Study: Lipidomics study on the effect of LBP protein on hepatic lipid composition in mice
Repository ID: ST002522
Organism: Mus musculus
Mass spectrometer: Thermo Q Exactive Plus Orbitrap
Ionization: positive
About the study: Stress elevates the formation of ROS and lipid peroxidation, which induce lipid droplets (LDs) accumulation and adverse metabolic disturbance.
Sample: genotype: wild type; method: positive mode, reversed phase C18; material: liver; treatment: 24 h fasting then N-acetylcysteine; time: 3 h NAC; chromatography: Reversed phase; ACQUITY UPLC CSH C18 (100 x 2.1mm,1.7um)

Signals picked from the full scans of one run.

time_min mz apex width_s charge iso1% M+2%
9.90 782.6063 3.3e6 4 - - -
9.90 813.5442 1.7e6 15 - - -
9.91 686.5697 6.3e6 4 - - -
9.91 809.6521 4.8e6 5 - - -
9.91 716.5218 2.6e6 14 - - -
9.91 670.5412 2.2e6 7 - - -
9.93 1578.1442 1.5e7 6 1 101 54
9.93 818.6044 9.2e6 5 1 78 -
9.93 1546.1769 7.4e6 5 1 81 44
9.95 1554.1439 7.3e6 4 1 118 -
9.95 692.5212 7.1e6 7 1 37 -
9.95 906.6057 3.8e6 6 - - -
9.97 667.5296 3.9e6 7 - - -
9.97 393.2937 2.0e6 5 - - -
9.97 790.5588 1.8e6 9 - - -
9.99 301.2293 5.1e6 12 - - -
9.99 787.1929 2.5e6 7 - - -
9.99 393.0427 2.5e6 4 - - -
9.99 887.7182 1.9e6 5 - - -
9.99 1582.1735 1.5e6 10 - - -
10.01 748.5844 8.0e6 12 - - -
10.01 786.9943 4.9e6 11 2 84 -
10.01 797.5858 3.8e6 8 - - -
10.01 1449.0441 3.3e6 4 1 113 -
10.01 780.5529 3.3e6 8 - - -
10.02 1342.9246 6.5e6 4 1 102 -
10.02 736.5414 4.1e6 5 1 57 -
10.02 756.5530 3.4e6 5 1 60 -
10.02 564.5339 3.0e6 4 - - -
10.02 546.5233 1.8e6 4 - - -
10.04 1504.1289 1.5e7 6 1 100 51
10.04 301.2256 8.3e6 5 - - -
10.04 809.5859 8.0e6 13 - - -
10.04 776.5593 3.3e6 9 1 65 -
10.04 836.5420 1.8e6 4 - - -
10.06 876.5943 8.1e6 5 1 47 -
10.06 577.5177 7.4e6 6 1 40 -
10.06 728.6026 3.5e6 5 - - -
10.06 740.5202 3.2e6 16 - - -
10.06 573.4863 2.9e6 11 - - -
